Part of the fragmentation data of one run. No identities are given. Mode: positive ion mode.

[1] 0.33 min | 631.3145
{111.0365, 14%}
{155.0593, 42%}
{173.0698, 40%}
{199.0853, 10%}
{208.0908, 6%}
{217.0949, 100%}
{261.1156, 10%}
{261.1298, 14%}
{305.1389, 8%}
{309.1153, 6%}
{315.1309, 6%}
{316.1316, 15%}
{327.1242, 18%}
{345.1239, 12%}
{345.1401, 23%}
{347.1469, 6%}
{372.1330, 8%}
{389.1562, 69%}
{424.1827, 23%}
{433.1826, 86%}
{445.0370, 9%}
{446.0296, 9%}
{477.2036, 35%}
{505.6974, 10%}
{527.7200, 33%}
{532.2173, 16%}
{549.7363, 23%}
{558.7474, 14%}
{561.2070, 13%}
{585.1937, 26%}
{587.2456, 21%}
{605.2266, 21%}
{613.1893, 17%}
{613.2202, 7%}
{613.7575, 11%}
{622.7693, 13%}

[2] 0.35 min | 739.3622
{155.0714, 26%}
{173.0788, 26%}
{177.0445, 12%}
{217.1042, 40%}
{261.1336, 11%}
{285.0454, 28%}
{286.0401, 18%}
{336.0485, 34%}
{338.0520, 69%}
{339.0445, 34%}
{340.0554, 22%}
{341.0374, 15%}
{389.1795, 25%}
{391.0497, 31%}
{392.0456, 16%}
{393.0505, 14%}
{394.0472, 17%}
{433.2013, 22%}
{444.0633, 17%}
{445.0539, 20%}
{446.0562, 31%}
{447.0581, 31%}
{477.2392, 13%}
{497.0620, 20%}
{498.0490, 23%}
{525.0900, 13%}
{552.0630, 36%}
{578.0802, 11%}
{578.5501, 29%}
{605.0620, 13%}
{605.5818, 17%}
{606.0453, 40%}
{649.2904, 12%}
{698.9990, 15%}
{730.4597, 19%}
{739.3628, 100%}

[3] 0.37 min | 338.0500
{71.0384, 10%}
{88.0615, 11%}
{88.0670, 4%}
{144.1029, 14%}
{177.0432, 100%}
{179.0432, 52%}
{220.0282, 6%}

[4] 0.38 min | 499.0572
{96.9217, 21%}
{112.8956, 93%}
{114.8920, 8%}
{136.9463, 3%}
{244.7852, 12%}
{252.8619, 39%}
{260.9126, 12%}
{260.9290, 50%}
{268.8310, 4%}
{268.8426, 8%}
{276.9014, 100%}
{284.9740, 4%}
{286.7863, 8%}
{302.7431, 9%}
{318.7198, 31%}
{335.1356, 9%}
{392.9022, 37%}
{400.9098, 50%}
{416.7020, 5%}
{416.8717, 55%}

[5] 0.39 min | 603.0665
{112.8964, 42%}
{114.8929, 31%}
{116.8914, 22%}
{136.9399, 24%}
{166.9484, 29%}
{207.0188, 8%}
{210.8690, 28%}
{218.9456, 43%}
{234.9151, 32%}
{268.8226, 25%}
{270.8304, 40%}
{272.8301, 19%}
{276.8977, 13%}
{278.9050, 26%}
{292.8766, 53%}
{294.8777, 30%}
{300.9434, 7%}
{308.8471, 100%}
{318.9240, 10%}
{322.7233, 3%}
{332.8988, 32%}
{338.6859, 11%}
{348.9280, 4%}
{406.7138, 12%}
{406.8340, 31%}
{438.8288, 4%}
{440.8963, 16%}
{502.8478, 48%}
{504.6787, 4%}
{504.7970, 24%}
{504.8182, 13%}
{504.8330, 28%}
{520.8201, 13%}
{542.8928, 14%}

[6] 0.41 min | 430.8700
{136.9397, 84%}
{234.9171, 100%}
{332.8939, 73%}
{430.8711, 9%}

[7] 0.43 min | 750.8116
{112.8960, 9%}
{136.9356, 8%}
{136.9465, 3%}
{210.8816, 4%}
{218.9446, 22%}
{234.9168, 14%}
{236.9100, 3%}
{276.9018, 7%}
{291.9359, 5%}
{292.8765, 100%}
{298.8695, 4%}
{308.8364, 2%}
{308.8544, 14%}
{316.9203, 45%}
{332.8904, 7%}
{390.8404, 3%}
{456.7182, 3%}
{456.8807, 20%}
{472.8507, 54%}
{480.9502, 2%}
{488.8232, 23%}
{496.8810, 8%}
{496.9125, 5%}
{512.8807, 12%}
{554.8353, 2%}
{554.8575, 41%}
{554.8928, 10%}
{570.8299, 47%}
{578.9126, 11%}
{652.8354, 30%}
{750.8073, 52%}

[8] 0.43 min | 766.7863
{112.8968, 15%}
{136.9401, 5%}
{210.8824, 10%}
{218.9399, 8%}
{218.9531, 2%}
{234.9115, 9%}
{234.9186, 13%}
{236.9088, 9%}
{292.8744, 76%}
{300.9496, 8%}
{308.8525, 32%}
{316.9191, 40%}
{332.8953, 27%}
{374.8661, 6%}
{374.9016, 3%}
{390.8485, 18%}
{398.9173, 6%}
{406.8197, 6%}
{472.8572, 60%}
{488.8008, 5%}
{488.8293, 36%}
{496.8844, 3%}
{496.9039, 18%}
{528.8336, 7%}
{530.8591, 5%}
{570.7545, 6%}
{570.8295, 83%}
{586.8060, 100%}
{594.8655, 14%}
{594.8912, 13%}
{602.7821, 6%}
{668.7852, 16%}
{668.8185, 16%}
{668.8409, 6%}
{676.8876, 6%}
{766.7952, 94%}

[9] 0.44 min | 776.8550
{136.9418, 9%}
{138.9369, 8%}
{218.9422, 18%}
{220.9373, 9%}
{234.9165, 8%}
{234.9244, 6%}
{236.9146, 7%}
{300.9470, 13%}
{302.9402, 10%}
{308.8554, 8%}
{316.9174, 31%}
{318.9189, 38%}
{332.8891, 7%}
{332.9034, 6%}
{334.8964, 11%}
{398.9149, 6%}
{398.9301, 7%}
{400.9230, 13%}
{414.8967, 8%}
{416.8839, 6%}
{416.9018, 5%}
{480.9295, 18%}
{482.7544, 6%}
{482.9138, 17%}
{482.9348, 9%}
{496.9078, 16%}
{498.8968, 41%}
{578.8988, 19%}
{580.8981, 21%}
{580.9258, 6%}
{594.8845, 12%}
{596.8800, 49%}
{612.8517, 18%}
{676.8821, 12%}
{678.8746, 39%}
{776.8531, 100%}

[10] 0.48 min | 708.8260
{136.9398, 41%}
{218.9427, 26%}
{234.9176, 52%}
{316.9124, 23%}
{316.9284, 53%}
{324.1361, 10%}
{332.8943, 67%}
{414.8962, 49%}
{425.1356, 6%}
{430.8773, 3%}
{512.8729, 91%}
{528.8369, 17%}
{528.8537, 6%}
{610.8480, 100%}
{610.8732, 37%}
{678.8487, 7%}
{708.8231, 72%}

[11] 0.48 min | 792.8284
{176.8748, 29%}
{234.9161, 32%}
{236.9190, 58%}
{316.9048, 25%}
{316.9256, 57%}
{318.9169, 100%}
{332.8860, 5%}
{332.8970, 25%}
{334.8886, 50%}
{340.8546, 21%}
{340.8755, 26%}
{356.8555, 5%}
{400.9131, 11%}
{414.9139, 23%}
{416.8820, 37%}
{438.8675, 35%}
{454.8356, 24%}
{498.8167, 13%}
{498.8860, 78%}
{512.8605, 6%}
{514.8622, 70%}
{536.8238, 78%}
{536.8565, 19%}
{594.8840, 55%}
{596.8694, 82%}
{610.8414, 7%}
{612.8085, 14%}
{612.8443, 62%}
{634.8058, 53%}
{694.8214, 7%}
{694.8456, 7%}
{694.8772, 22%}
{732.7656, 23%}
{732.7867, 38%}
{732.8094, 15%}

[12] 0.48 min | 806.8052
{136.9424, 21%}
{218.9412, 2%}
{234.9149, 31%}
{234.9256, 13%}
{316.9152, 16%}
{316.9249, 22%}
{332.8955, 100%}
{414.8848, 24%}
{414.9024, 20%}
{430.8685, 17%}
{512.8702, 62%}
{512.9100, 22%}
{528.8469, 47%}
{610.8364, 44%}
{610.8651, 86%}
{626.8116, 25%}
{626.8508, 4%}
{708.8292, 53%}
{806.8066, 86%}

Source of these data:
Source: Homo sapiens
Study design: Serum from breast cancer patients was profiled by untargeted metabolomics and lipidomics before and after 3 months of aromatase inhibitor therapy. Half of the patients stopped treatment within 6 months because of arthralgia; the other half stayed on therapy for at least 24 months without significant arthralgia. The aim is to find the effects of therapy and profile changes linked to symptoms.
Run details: clinical group: stopped therapy within 6 months due to arthralgia; time: baseline; treatment: before aromatase inhibitor therapy; material: serum; method: positive mode
Project: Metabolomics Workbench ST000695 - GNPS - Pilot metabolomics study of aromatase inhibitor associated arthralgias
